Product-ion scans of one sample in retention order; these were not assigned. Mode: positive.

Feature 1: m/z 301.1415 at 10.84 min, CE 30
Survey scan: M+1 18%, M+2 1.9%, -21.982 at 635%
106.0656   1
301.1420   100

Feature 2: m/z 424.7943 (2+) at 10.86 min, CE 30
81.0700   2
86.0966   9
93.0703   2
95.0859   3
125.0000   5
175.1485   3
179.1434   3
184.0737   100
331.2639   9
387.2899   9
424.7939   8
665.5148   9
666.5182   2

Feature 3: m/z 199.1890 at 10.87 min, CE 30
74.0968   1
80.9480   2
82.9451   1
100.0757   1
199.1890   100

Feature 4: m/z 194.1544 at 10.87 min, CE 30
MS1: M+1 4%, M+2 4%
98.0600   1
104.0707   3
129.0732   1
135.0438   2
194.1542   100

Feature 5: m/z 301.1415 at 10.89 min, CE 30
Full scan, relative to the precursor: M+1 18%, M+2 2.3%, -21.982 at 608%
216.9657   1
301.1421   100

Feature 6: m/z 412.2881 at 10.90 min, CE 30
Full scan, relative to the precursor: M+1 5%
81.0701   5
86.0966   15
93.0699   3
95.0858   4
104.1073   3
125.0001   7
179.1434   6
184.0736   100
185.0771   7
205.1591   3
303.2319   8
304.2358   3
305.2483   3
359.2607   5
360.2631   2
412.2893   2

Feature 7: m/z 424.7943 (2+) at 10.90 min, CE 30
81.0700   2
86.0966   10
93.0701   3
95.0857   2
125.0000   4
179.1433   4
184.0736   100
185.0772   2
331.2637   8
387.2898   10
424.7941   7
665.5146   8

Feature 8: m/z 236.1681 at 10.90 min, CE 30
104.0708   100
105.0735   2
133.1049   10
135.0838   7
141.0006   9
143.0886   3
171.1201   20
219.0478   37
219.1905   3
236.1681   47

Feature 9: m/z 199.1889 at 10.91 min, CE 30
74.0966   2
80.9480   2
82.9448   1
100.0759   1
199.1889   100

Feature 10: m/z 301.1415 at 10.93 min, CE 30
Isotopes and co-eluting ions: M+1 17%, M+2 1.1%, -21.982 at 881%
219.1976   1
301.1421   100

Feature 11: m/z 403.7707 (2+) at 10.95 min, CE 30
79.0544   7
81.0700   11
93.0699   11
95.0857   9
105.0704   5
107.0858   5
121.1009   9
179.1436   7
203.1544   6
213.6368   5
247.2052   8
261.2215   21
331.2632   20
333.2609   100
333.7620   32
349.2747   37
350.2771   5
405.3001   21

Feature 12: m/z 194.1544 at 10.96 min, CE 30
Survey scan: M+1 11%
98.0600   1
104.0707   2
129.0730   1
135.0443   2
194.1541   100

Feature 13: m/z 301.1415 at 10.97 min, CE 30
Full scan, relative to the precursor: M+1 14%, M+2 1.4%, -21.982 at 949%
301.1422   100

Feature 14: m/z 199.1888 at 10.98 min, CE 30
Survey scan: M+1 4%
74.0965   2
80.9479   1
82.9449   1
100.0759   1
199.1889   100

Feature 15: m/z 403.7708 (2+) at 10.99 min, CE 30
79.0544   8
81.0701   10
93.0700   11
95.0857   10
107.0857   7
109.1015   4
121.1014   9
166.1356   5
179.1432   22
203.1544   5
213.2110   7
247.2054   7
261.2213   23
331.2628   19
333.2608   100
333.7626   25
349.2743   35
405.3001   18

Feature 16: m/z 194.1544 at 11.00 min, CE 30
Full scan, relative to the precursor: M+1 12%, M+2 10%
98.0601   1
104.0707   2
129.0728   1
135.0441   2
194.1542   100

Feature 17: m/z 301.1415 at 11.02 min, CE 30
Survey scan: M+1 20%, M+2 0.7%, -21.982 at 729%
216.9477   1
301.1421   100

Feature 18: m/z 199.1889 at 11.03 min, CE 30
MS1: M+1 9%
74.0965   1
80.9480   1
82.9449   1
100.0760   1
199.1890   100

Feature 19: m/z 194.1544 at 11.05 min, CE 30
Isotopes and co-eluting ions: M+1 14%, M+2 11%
98.0600   1
104.0708   2
129.0730   1
135.0442   1
194.1542   100

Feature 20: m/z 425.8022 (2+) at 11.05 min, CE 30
81.0700   4
86.0965   11
95.0856   4
125.0000   5
175.1485   4
184.0736   100
331.2634   9
387.2894   10
425.8026   7
667.5302   8
668.5356   2

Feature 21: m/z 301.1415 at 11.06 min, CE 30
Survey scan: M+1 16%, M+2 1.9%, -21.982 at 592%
301.1421   100

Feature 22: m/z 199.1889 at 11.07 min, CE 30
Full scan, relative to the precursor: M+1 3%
74.0966   1
80.9480   2
82.9452   1
83.0856   1
199.1889   100

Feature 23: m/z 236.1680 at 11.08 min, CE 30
95.0488   2
104.0708   100
105.0735   2
107.9672   2
133.1044   11
135.0838   9
141.0005   11
143.0882   2
171.1203   19
219.0480   55
219.1826   3
236.1679   43

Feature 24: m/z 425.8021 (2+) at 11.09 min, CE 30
81.0700   3
86.0966   11
95.0857   3
125.0000   5
175.1484   3
179.1434   3
184.0736   100
185.0772   3
331.2633   9
387.2899   9
425.8018   8
667.5307   9
668.5344   3

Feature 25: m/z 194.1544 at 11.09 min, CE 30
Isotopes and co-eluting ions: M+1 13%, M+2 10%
98.0601   1
104.0709   2
129.0729   1
135.0441   2
194.1542   100

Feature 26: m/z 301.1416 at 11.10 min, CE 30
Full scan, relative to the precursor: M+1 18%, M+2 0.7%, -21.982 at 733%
216.9594   2
301.1420   100

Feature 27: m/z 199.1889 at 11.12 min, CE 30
74.0965   1
80.9479   2
82.9450   1
100.0758   1
199.1889   100

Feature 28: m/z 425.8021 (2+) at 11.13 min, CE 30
81.0700   4
86.0966   9
95.0859   3
125.0001   4
179.1436   3
184.0737   100
185.0772   3
331.2636   8
387.2896   10
425.8015   8
667.5312   9
668.5361   3

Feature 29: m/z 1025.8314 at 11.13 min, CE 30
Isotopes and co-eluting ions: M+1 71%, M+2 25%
113.9763   4
113.9862   1
769.5903   32
1025.8306   100

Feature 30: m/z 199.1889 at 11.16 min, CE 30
74.0965   2
80.9483   1
82.9448   1
199.1890   100

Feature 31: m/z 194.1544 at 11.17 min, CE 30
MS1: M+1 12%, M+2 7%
98.0602   1
104.0707   2
129.0731   1
135.0441   2
194.1542   100

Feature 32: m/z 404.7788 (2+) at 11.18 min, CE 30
81.0699   12
93.0704   3
95.0857   10
109.1016   5
121.1011   3
123.1171   3
166.1353   4
179.1427   6
203.1546   5
247.2056   8
261.2214   15
293.2105   3
306.2798   4
331.2632   14
334.2685   100
334.7701   22
349.2742   30
667.5273   3

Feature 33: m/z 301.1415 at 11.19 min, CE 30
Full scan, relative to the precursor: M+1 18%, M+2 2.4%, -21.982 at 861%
301.1423   100

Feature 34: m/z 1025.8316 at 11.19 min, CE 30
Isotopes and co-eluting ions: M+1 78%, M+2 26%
81.0699   1
113.9762   4
113.9861   1
769.5901   28
1025.8307   100

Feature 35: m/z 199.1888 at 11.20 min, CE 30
74.0966   1
80.9479   2
82.9449   1
100.0757   1
199.1890   100

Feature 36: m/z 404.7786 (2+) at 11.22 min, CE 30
81.0701   11
93.0701   3
95.0856   9
109.1012   5
121.1015   3
123.1170   3
166.1354   3
179.1433   12
203.1537   6
247.2063   5
261.2218   14
306.2795   4
331.2636   17
334.2688   100
334.7706   25
349.2742   27
350.2770   3
667.5292   3

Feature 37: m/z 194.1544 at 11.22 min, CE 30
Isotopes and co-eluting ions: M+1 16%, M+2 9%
98.0602   1
104.0708   2
129.0729   1
135.0443   2
138.0918   1
194.1542   100

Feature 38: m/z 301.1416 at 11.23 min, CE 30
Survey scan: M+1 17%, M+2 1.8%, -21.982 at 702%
219.1920   1
301.1420   100

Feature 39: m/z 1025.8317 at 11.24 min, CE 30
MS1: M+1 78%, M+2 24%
81.0700   1
113.9763   4
113.9862   1
304.1977   1
769.5899   23
1025.8306   100

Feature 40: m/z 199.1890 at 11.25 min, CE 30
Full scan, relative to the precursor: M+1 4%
74.0965   1
80.9480   2
82.9450   1
100.0758   1
199.1890   100

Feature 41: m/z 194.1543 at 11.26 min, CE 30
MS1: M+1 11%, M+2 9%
98.0603   1
104.0709   2
129.0731   1
135.0438   2
194.1542   100

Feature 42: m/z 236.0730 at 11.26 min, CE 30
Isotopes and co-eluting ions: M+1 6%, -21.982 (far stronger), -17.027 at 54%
84.0004   2
95.0489   3
104.0708   100
105.0727   2
107.9667   2
133.1043   13
135.0836   7
141.0009   14
143.0889   2
171.1204   23
219.0480   48
236.0727   9

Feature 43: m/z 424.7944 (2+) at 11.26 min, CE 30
81.0701   2
86.0967   9
93.0702   3
95.0856   2
107.0858   2
121.1013   2
125.0000   5
175.1486   3
179.1427   2
184.0737   100
331.2641   8
333.2790   2
387.2899   9
424.7935   8
665.5145   8
666.5207   2

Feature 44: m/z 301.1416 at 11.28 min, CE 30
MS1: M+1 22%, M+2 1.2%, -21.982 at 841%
219.1887   1
301.1423   100

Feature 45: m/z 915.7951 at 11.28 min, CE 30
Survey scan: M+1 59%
81.0700   9
95.0856   2
303.2298   55
635.5544   24
915.7942   100

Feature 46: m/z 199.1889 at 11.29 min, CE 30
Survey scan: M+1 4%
74.0964   1
80.9480   2
82.9449   1
199.1889   100

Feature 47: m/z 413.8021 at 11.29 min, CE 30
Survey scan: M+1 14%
81.0701   2
86.0966   13
95.0856   3
125.0000   6
175.1484   4
179.1431   3
184.0736   100
185.0765   3
301.1399   2
331.2634   8
387.2898   9
413.8030   2

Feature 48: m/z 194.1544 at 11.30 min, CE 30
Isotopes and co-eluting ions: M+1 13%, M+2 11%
98.0601   1
104.0709   2
129.0731   1
135.0440   2
194.1542   100

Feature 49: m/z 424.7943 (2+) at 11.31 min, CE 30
81.0700   3
86.0966   11
95.0856   3
125.0001   4
179.1436   3
184.0736   100
331.2641   10
387.2898   8
424.7949   8
665.5132   8
666.5156   2

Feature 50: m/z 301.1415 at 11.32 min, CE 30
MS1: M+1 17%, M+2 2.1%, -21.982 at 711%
301.1420   100

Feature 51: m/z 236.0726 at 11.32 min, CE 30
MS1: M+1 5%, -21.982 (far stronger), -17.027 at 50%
104.0707   100
105.0729   3
107.9673   2
133.1045   16
135.0840   12
141.0006   9
143.0883   3
171.1206   21
217.0583   7
219.0477   47
236.0712   10

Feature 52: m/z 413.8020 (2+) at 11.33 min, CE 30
81.0702   2
86.0965   9
95.0855   2
125.0001   4
175.1485   2
179.1428   3
184.0736   100
185.0773   3
301.1411   3
331.2638   9
387.2896   11
413.8014   9
643.5303   10
644.5336   3

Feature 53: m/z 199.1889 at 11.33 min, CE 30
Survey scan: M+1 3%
74.0967   2
80.9480   2
82.9447   1
83.0857   1
199.1889   100

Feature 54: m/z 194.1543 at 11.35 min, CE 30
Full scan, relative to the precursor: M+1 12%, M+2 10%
98.0600   1
104.0707   2
129.0732   1
135.0441   1
194.1542   100

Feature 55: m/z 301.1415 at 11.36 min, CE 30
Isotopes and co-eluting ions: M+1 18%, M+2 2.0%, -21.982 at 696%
301.1419   100

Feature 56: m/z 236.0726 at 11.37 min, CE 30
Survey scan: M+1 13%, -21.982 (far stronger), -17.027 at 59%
104.0708   100
105.0732   3
133.1046   14
135.0838   7
141.0005   9
143.0886   3
159.0837   3
171.1204   18
219.0478   45
236.0699   10

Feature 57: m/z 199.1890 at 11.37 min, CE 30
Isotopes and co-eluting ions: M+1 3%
74.0966   1
80.9479   2
82.9449   1
83.0855   1
199.1889   100

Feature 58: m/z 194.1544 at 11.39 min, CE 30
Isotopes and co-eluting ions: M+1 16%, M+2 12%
98.0601   1
104.0707   2
129.0728   1
135.0442   2
194.1541   100

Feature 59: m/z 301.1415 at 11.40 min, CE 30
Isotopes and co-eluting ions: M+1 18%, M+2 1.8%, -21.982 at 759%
216.9737   1
301.1421   100

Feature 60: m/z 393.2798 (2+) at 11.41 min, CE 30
71.0856   16
85.1012   9
95.0857   11
149.0236   15
150.0269   15
179.1433   12
247.2063   11
261.2218   26
262.2254   8
322.2687   100
322.7704   97
323.2717   12
331.2633   20
332.2664   8
349.2743   36
350.2777   12
405.3003   25
406.3042   10

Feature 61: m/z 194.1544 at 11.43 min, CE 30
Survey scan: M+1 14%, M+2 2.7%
98.0603   1
104.0707   3
129.0733   1
135.0443   2
194.1542   100

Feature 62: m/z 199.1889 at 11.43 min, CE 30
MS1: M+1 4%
74.0967   1
80.9480   2
82.9450   1
100.0759   1
199.1889   100

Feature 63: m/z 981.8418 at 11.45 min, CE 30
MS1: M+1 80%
81.0699   4
95.0852   2
109.0882   3
109.0977   2
213.9610   1
301.2141   64
703.6158   25
981.8405   100

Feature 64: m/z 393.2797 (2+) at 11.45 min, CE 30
71.0857   16
81.0701   8
85.1012   9
95.0857   13
149.0236   14
150.0271   13
151.0287   9
179.1434   26
247.2066   8
261.2219   25
322.2687   94
322.7704   100
323.2712   13
331.2633   20
349.2741   36
350.2783   12
405.3007   24
406.3055   9

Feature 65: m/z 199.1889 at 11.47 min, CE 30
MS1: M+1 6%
74.0968   2
80.9479   1
82.9451   1
199.1889   100

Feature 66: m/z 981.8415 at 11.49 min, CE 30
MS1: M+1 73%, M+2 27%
81.0700   5
95.0855   2
109.0881   3
109.0978   2
301.2140   66
703.6160   24
981.8404   100

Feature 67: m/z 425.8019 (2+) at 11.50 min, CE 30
81.0701   3
86.0966   9
95.0857   3
125.0001   3
175.1481   3
179.1432   3
184.0736   100
185.0771   3
331.2632   9
387.2901   9
425.8019   9
667.5290   10
668.5323   3

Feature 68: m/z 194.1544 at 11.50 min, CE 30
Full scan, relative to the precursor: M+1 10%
98.0600   1
104.0709   2
129.0730   1
135.0441   2
194.1542   100

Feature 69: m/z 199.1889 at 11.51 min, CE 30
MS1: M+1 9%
74.0965   2
80.9480   2
82.9449   1
83.0856   1
100.0758   1
199.1889   100

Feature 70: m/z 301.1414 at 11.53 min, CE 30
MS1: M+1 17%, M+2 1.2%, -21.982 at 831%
218.0046   1
301.1421   100

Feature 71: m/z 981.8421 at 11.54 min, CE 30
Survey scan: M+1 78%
81.0701   4
95.0857   2
109.0885   3
301.2142   68
703.6165   25
981.8411   100

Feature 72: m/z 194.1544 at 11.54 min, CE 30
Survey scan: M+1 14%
98.0603   2
104.0708   2
129.0729   1
135.0438   2
194.1542   100

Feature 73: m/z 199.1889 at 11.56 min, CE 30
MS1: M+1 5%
74.0966   2
80.9481   2
82.9451   1
98.1047   1
100.0758   1
199.1890   100

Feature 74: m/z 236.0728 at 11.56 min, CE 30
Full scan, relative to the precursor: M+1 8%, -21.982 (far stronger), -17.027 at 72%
104.0708   100
107.0522   3
133.1041   14
135.0837   8
141.0017   13
143.0892   2
171.1204   19
219.0476   46
236.0718   10

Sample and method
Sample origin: Arabidopsis thaliana
Instrument: Thermo Q Exactive HF hybrid Orbitrap
Sample: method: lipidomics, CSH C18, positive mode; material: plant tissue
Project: Arabidopsis Nit1 knockout metabolomics
Repository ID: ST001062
